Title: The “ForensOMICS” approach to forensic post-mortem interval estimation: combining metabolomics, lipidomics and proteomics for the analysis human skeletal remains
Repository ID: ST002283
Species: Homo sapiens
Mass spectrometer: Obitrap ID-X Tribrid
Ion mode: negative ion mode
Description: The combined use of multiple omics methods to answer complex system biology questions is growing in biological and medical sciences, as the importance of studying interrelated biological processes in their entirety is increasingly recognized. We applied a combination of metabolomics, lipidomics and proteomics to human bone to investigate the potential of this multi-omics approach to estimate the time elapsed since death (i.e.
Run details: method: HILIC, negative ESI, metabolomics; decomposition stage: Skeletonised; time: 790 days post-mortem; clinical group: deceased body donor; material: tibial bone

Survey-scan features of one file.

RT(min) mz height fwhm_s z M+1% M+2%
9.53 704.616 8.0e4 4 - - -
9.53 712.836 7.7e4 34 - - -
9.53 841.565 6.9e4 61 - - -
9.53 877.551 6.5e4 30 - - -
9.53 683.504 4.7e4 9 - - -
9.53 740.637 3.8e4 5 - - -
9.53 377.300 3.5e4 16 - - -
9.53 939.627 2.8e4 6 - - -
9.53 1144.682 2.8e4 4 - - -
9.53 777.591 2.7e4 5 - - -
9.53 709.531 2.7e4 5 - - -
9.53 900.630 2.3e4 4 - - -
9.53 360.856 2.2e4 9 - - -
9.54 910.658 7.0e4 4 1 60 -
9.54 1076.696 4.8e4 6 - - -
9.55 884.680 3.4e4 2 - - -
9.55 855.558 2.7e4 10 - - -
9.55 698.584 9.0e4 6 1 70 -
9.55 752.600 5.4e4 5 1 42 -
9.55 799.592 4.7e4 8 - - -
9.55 500.850 3.3e4 12 - - -
9.57 725.603 3.0e4 6 - - -
9.57 712.522 2.7e4 4 - - -
9.58 792.579 1.2e5 5 1 57 -
9.58 746.590 1.1e5 10 1 52 25
9.58 627.558 6.3e4 5 1 46 37
9.58 847.686 3.5e4 3 - - -
9.58 698.795 2.7e4 32 - - -
9.58 944.621 2.6e4 12 - - -
9.58 878.553 4.8e4 28 - - -
9.58 704.808 2.5e4 38 - - -
9.58 612.388 2.5e4 7 - - -
9.58 991.638 2.4e4 10 - - -
9.58 651.368 2.3e4 26 - - -
9.59 885.703 1.1e5 5 1 66 -
9.59 672.570 1.0e5 5 1 45 -
9.59 731.613 8.2e4 4 1 50 -
9.59 630.808 3.2e4 28 - - -
9.59 962.630 2.6e4 4 - - -
9.59 953.690 2.3e4 7 - - -
9.60 782.610 8.1e4 5 1 57 -
9.60 794.610 4.8e4 5 - - -
9.60 857.673 3.8e4 6 1 66 -
9.60 688.505 2.7e4 3 - - -
9.60 686.507 2.3e4 5 3 101 -
9.61 694.589 5.8e4 12 - - -
9.61 743.614 5.0e4 5 1 57 -
9.62 720.572 1.0e5 6 1 40 -
9.62 716.630 7.1e4 6 - - -
9.62 767.568 6.0e4 6 1 44 -
9.63 377.243 3.2e4 29 - - -
9.63 709.534 2.8e4 13 - - -
9.64 1189.594 3.2e4 5 - - -
9.64 979.617 3.1e4 4 - - -
9.64 980.675 3.0e4 8 - - -
9.65 799.663 1.2e5 5 1 55 -
9.65 1193.606 7.2e4 6 1 45 -
9.65 973.664 6.3e4 8 1 57 29
9.65 1121.608 4.3e4 6 1 45 50
9.65 944.662 3.4e4 5 - - -
9.65 1199.624 2.8e4 6 - - -
9.65 939.627 2.6e4 11 - - -
9.66 1131.637 1.1e5 5 1 49 22
9.66 985.633 1.1e5 6 1 40 39
9.66 1053.620 6.7e4 6 1 50 43
9.66 876.678 5.2e4 6 - - -
9.66 1041.652 2.6e4 7 1 77 -
9.66 911.655 2.5e4 3 - - -
9.67 872.679 1.1e5 5 1 50 20
9.67 1125.619 9.8e4 6 1 64 19
9.67 641.590 2.9e4 3 - - -
9.67 852.603 2.8e4 20 - - -
9.67 1047.602 2.7e4 6 - - -
9.67 739.534 2.5e4 8 - - -
9.67 862.650 2.3e4 5 - - -
9.68 1115.590 3.0e4 6 1 54 -
9.68 907.617 2.7e4 4 - - -
9.69 717.612 2.9e4 3 - - -
9.69 1183.577 2.7e4 6 - - -
9.69 417.284 2.2e4 20 - - -
9.70 729.544 9.8e4 4 - - -
9.70 839.620 3.4e4 6 - - -
9.71 1020.752 3.9e4 5 1 60 -
9.72 712.643 8.7e4 5 1 49 -
9.72 826.635 6.7e4 5 1 48 -
9.72 830.535 4.5e4 29 - - -
9.72 899.751 2.5e4 4 - - -
9.72 745.430 2.4e4 7 - - -
9.73 808.623 9.0e4 40 - - -
9.73 730.548 4.5e4 3 - - -
9.73 375.256 2.6e4 32 - - -
9.73 362.871 2.3e4 21 - - -
9.74 759.522 1.0e5 78 - - -
9.74 416.282 7.1e4 23 - - -
9.74 430.926 4.6e4 66 - - -
9.74 775.639 3.5e4 5 1 60 -
9.74 708.525 2.8e4 24 - - -
9.74 608.320 2.6e4 8 - - -
9.74 813.681 2.3e4 3 - - -
9.75 681.506 1.1e5 25 - - -
9.75 634.820 5.0e4 12 - - -
9.75 721.612 2.3e4 5 - - -
9.75 630.808 2.3e4 10 - - -
9.76 534.282 2.2e4 10 - - -
9.77 909.677 5.8e4 9 - - -
9.77 944.621 3.5e4 9 - - -
9.77 757.545 2.8e4 23 - - -
9.77 879.553 2.6e4 7 - - -
9.78 827.509 3.2e4 23 - - -
9.78 698.794 2.8e4 8 - - -
9.78 933.573 2.8e4 5 - - -
9.78 700.796 2.3e4 4 - - -
9.79 987.694 2.9e4 11 - - -
9.80 754.654 7.0e4 6 1 45 -
9.80 744.626 5.0e4 5 - - -
9.80 1032.753 3.4e4 3 1 70 -
9.80 868.633 8.6e4 22 - - -
9.80 878.553 6.7e4 8 - - -
9.80 910.680 4.2e4 10 - - -
9.80 724.642 3.4e4 6 1 72 -
9.80 694.538 3.1e4 41 - - -
9.80 671.594 2.9e4 3 - - -
9.80 642.835 2.6e4 11 - - -
9.80 709.361 2.5e4 8 - - -
9.80 559.306 2.4e4 10 - - -
9.80 684.506 2.3e4 23 - - -
9.81 946.650 3.7e4 16 - - -
9.81 644.573 3.4e4 3 - - -
9.81 714.616 3.0e4 2 - - -
9.81 855.558 2.9e4 10 1 58 -
9.81 912.678 2.8e4 8 - - -
9.81 696.789 2.8e4 6 - - -
9.81 727.387 2.8e4 14 - - -
9.81 446.261 2.5e4 19 - - -
9.81 1061.828 2.4e4 8 - - -
9.81 766.780 2.3e4 6 - - -
9.82 654.602 7.2e4 4 1 43 -
9.82 364.876 2.4e4 13 - - -
9.83 992.657 6.0e4 4 - - -
9.83 492.897 4.7e4 41 - - -
9.83 986.642 3.1e4 3 - - -
9.83 1060.648 2.9e4 4 - - -
9.83 600.852 2.6e4 11 - - -
9.83 979.760 2.5e4 9 - - -
9.83 564.819 2.3e4 10 - - -
9.83 782.827 2.2e4 5 - - -
9.84 763.680 2.6e4 3 - - -
9.84 735.543 2.3e4 13 - - -
9.84 428.843 2.2e4 10 - - -
9.85 688.600 7.1e4 5 1 57 109
9.85 804.600 5.7e4 4 - - -
9.85 736.643 5.1e4 5 1 66 -
9.85 730.576 4.1e4 2 - - -
9.85 744.583 4.1e4 6 - - -
9.85 941.690 3.0e4 3 - - -
9.85 468.895 2.9e4 13 - - -
9.85 835.700 2.7e4 3 - - -
9.85 1119.882 2.5e4 8 - - -
9.85 838.780 2.4e4 12 - - -
9.86 705.595 9.8e4 4 1 60 -
9.86 800.642 5.1e4 8 1 75 -
9.86 789.695 4.7e4 6 1 48 -
9.87 940.793 5.4e4 5 1 60 -
9.87 688.486 4.0e4 5 - - -
9.87 724.870 3.6e4 20 - - -
9.87 531.882 2.4e4 5 - - -
9.88 844.630 7.7e4 12 - - -
9.88 818.562 6.2e4 6 1 69 52
9.89 687.493 7.4e4 6 - - -
9.89 697.798 7.2e4 6 - - -
9.89 664.587 7.0e4 5 - - -
9.89 500.850 4.2e4 3 - - -
9.89 989.789 3.2e4 15 - - -
9.89 875.710 3.0e4 12 - - -
9.89 863.710 3.0e4 3 - - -
9.89 789.598 2.7e4 6 - - -
9.89 794.550 2.7e4 8 - - -
9.89 469.127 2.4e4 8 - - -
9.89 592.836 2.3e4 11 - - -
9.90 671.494 7.7e4 3 - - -
9.90 661.764 7.6e4 4 - - -
9.90 424.909 4.8e4 19 - - -
9.90 792.546 4.6e4 6 - - -
9.90 662.757 3.7e4 3 - - -
9.90 683.520 2.6e4 10 - - -
9.90 1003.654 2.2e4 6 - - -
9.91 767.649 9.5e4 4 1 57 -
9.91 724.560 9.2e4 5 - - -
9.91 796.558 9.1e4 5 - - -
9.91 786.595 6.3e4 3 - - -
9.91 932.604 5.2e4 4 - - -
9.91 926.582 3.7e4 5 - - -
9.91 854.828 3.7e4 14 - - -
9.91 356.922 3.3e4 100 - - -
9.91 566.902 3.2e4 6 - - -
9.91 599.327 2.8e4 29 - - -
9.91 1077.836 2.8e4 5 - - -
9.91 488.890 2.4e4 20 - - -
9.92 733.582 1.1e5 8 - - -
9.92 679.579 9.3e4 5 1 49 -
